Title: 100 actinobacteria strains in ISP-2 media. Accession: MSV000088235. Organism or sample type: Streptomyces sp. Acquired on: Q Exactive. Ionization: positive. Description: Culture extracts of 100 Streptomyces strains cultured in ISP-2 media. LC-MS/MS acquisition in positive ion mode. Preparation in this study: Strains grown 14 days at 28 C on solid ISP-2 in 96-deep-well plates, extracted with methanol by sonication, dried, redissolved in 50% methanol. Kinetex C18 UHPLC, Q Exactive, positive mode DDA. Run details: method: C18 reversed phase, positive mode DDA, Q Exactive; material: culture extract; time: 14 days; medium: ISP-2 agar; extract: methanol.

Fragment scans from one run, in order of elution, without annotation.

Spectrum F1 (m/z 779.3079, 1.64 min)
364.1506 999
380.1455 159
262.1400 113
365.1539 88
382.1613 50

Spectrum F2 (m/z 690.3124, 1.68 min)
276.1015 999
334.1068 512
351.1335 494
229.1549 386
165.0694 334
339.2026 240
462.1648 183
316.0970 181
380.1464 161
132.1020 152
469.2114 151
212.1032 137
398.1677 136
444.1552 115
259.0750 108
120.0480 105
129.1022 83
183.1493 80
187.0714 77
211.1442 71
426.1441 70
445.1401 65
404.1429 61
364.1495 60
277.1046 60
427.1283 55
184.0715 49
690.3168 48
270.1088 48
504.2505 47
340.1863 45
284.1225 44
209.0922 41
405.2136 41

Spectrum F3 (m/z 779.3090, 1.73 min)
364.1506 999
380.1455 204
365.1541 114
262.1400 96
382.1613 68

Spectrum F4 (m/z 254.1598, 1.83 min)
163.0602 999
145.0496 720
127.0390 259

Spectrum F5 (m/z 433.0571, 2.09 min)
433.0571 999
387.0515 737
388.0544 89

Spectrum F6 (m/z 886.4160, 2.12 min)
670.3411 999
324.1556 300
671.3444 196
437.2396 161
653.3146 121
551.2823 83
195.1129 77
522.2197 77
409.2446 76
227.1027 71
573.2886 65
296.1242 57
635.3035 54
608.3406 46
296.1605 45
340.1866 42

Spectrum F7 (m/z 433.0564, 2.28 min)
433.0571 999
387.0516 722
388.0545 84
112.0758 31

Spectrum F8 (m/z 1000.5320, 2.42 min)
758.4051 999
1000.5319 905
584.3046 677
227.1028 586
456.2090 554
303.2027 462
328.1505 424
129.1024 311
310.1400 292
438.1987 286
230.1135 257
532.3097 229
240.1344 225
345.1777 181
759.4091 172
740.3922 127
566.2937 125
239.1507 121
358.2086 118
641.3265 113
257.1606 106
199.1076 90
871.4888 81
412.1828 80
414.2341 78
341.1820 73
300.1563 71
413.2520 69
697.3873 67
340.1860 66
585.3074 66
549.2662 66
883.4512 65
567.2786 65
431.2629 60
457.2142 56

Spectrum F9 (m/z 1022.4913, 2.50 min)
1022.4910 999
512.2102 138
925.4376 60
907.4267 39
879.4305 27
397.1839 20
782.4157 17
794.3449 16
283.1404 16
592.2371 16
890.3986 14
415.1941 14
440.2267 13
926.4423 12
495.1830 12
513.2145 10
1005.4668 9
908.4308 9
396.2246 9
1004.4797 8
663.2746 7
777.3203 7
378.2140 7
697.3257 7
795.3438 7
880.4338 6

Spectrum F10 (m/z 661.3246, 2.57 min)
356.1278 999
233.1321 307
441.2170 261
191.0816 215
261.1269 102
357.1313 101
526.2328 91
469.2120 80
169.1337 76
377.2181 63
374.1381 63
318.1486 52
166.0534 49
292.1293 45
129.1022 44

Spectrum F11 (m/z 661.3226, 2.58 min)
356.1279 999
233.1320 331
441.2173 298
191.0818 212
261.1270 121
357.1308 114
526.2344 83
129.1025 81
469.2123 77
377.2189 68
229.1547 68
169.1336 66
374.1386 65
318.1480 62
462.2346 55
166.0533 44
579.3146 44
110.0713 43
245.0953 42
455.0394 42
292.1288 41

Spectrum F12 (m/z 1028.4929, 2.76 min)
388.1830 999
1028.4896 271
501.2674 224
269.1244 122
528.2667 115
186.1241 85
325.1508 83
326.1838 80
129.1022 76
768.3554 72
500.2718 64
244.0931 64
897.3911 61
370.1721 56
155.0815 55
187.0716 54
212.1031 54
483.2447 53
389.1866 52
383.1929 49
229.1186 46
300.1558 46
268.1292 45
415.1819 43
750.3382 43
454.1934 43
411.1869 41
575.3040 41

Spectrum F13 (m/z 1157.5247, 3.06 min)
647.2788 999
511.2512 327
398.1667 225
284.1389 221
630.2521 149
256.1448 119
396.2239 108
341.1607 100
648.2806 91
428.1934 85
629.2688 83
283.1398 80
515.2234 76
494.2235 74
483.2568 69
497.2127 65
381.1407 58
760.3614 57
550.2247 56
284.1241 54
466.2296 51
368.2292 40

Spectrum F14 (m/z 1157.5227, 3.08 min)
647.2787 999
511.2510 336
284.1395 316
398.1674 273
630.2522 219
341.1614 141
428.1926 134
396.2239 130
256.1447 121
648.2803 105
283.1399 96
629.2672 78
483.2574 76
284.1239 75
760.3610 70
497.2139 60
479.2042 53
494.2243 51
381.1394 50
410.1821 50
125.0710 45
228.1348 44
400.1963 43
368.2293 43
608.3037 41
591.2756 41
213.0873 40

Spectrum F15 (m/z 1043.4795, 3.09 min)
533.2355 999
511.2514 495
284.1395 491
398.1671 489
396.2244 195
256.1444 183
283.1401 155
428.1930 142
341.1609 138
483.2559 127
515.2250 120
534.2386 106
494.2245 105
284.1242 97
646.3199 96
436.1831 91
381.1408 70
125.0711 67
368.2293 63
213.0872 61
466.2284 59
512.2537 55
410.1826 53
266.1136 48
228.1343 47
497.2154 45
169.0974 44
353.1458 41

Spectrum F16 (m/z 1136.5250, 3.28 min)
825.4350 999
397.2083 739
284.1242 625
496.2767 398
369.2135 252
923.4105 242
625.3207 162
468.2811 155
610.3196 146
826.4382 143
709.3891 129
155.0815 129
312.1553 104
429.2346 99
478.2661 90
807.4241 88
201.1235 87
542.3176 73
449.2026 65
480.2094 62
593.2935 61
582.3248 56
186.1236 55
694.3407 51
379.1966 49
527.2111 49
300.1548 48
213.1596 48
256.1292 47
301.1508 46
712.3513 44
692.3630 43

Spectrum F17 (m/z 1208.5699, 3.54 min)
1208.5698 999
512.2103 143
1022.4969 36
1009.1108 23
440.2240 22
730.7059 22
1039.5624 21
784.2643 21
1194.2245 20
592.2394 20
1155.3878 19
881.9450 19
601.7992 19
1145.0460 18
794.9180 18
762.3678 18
355.0211 17
127.9846 15

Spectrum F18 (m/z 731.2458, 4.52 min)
433.0569 999
387.0514 534
731.2463 386
434.0596 112
415.0463 105
155.1068 63
388.0539 56

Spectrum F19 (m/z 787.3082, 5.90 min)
433.0569 999
387.0515 481
787.3087 433
434.0599 119
415.0466 106
388.0546 47
769.2968 42

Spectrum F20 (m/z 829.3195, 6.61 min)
433.0569 999
387.0513 485
829.3192 394
415.0462 116
434.0598 89

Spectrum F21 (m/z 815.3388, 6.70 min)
433.0569 999
815.3394 514
387.0514 483
415.0461 136
434.0599 113
537.4883 77
797.3273 57
388.0539 52
538.4905 42

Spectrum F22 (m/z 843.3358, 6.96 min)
433.0570 999
387.0515 596
843.3356 451
415.0459 142
434.0592 75
123.0805 43
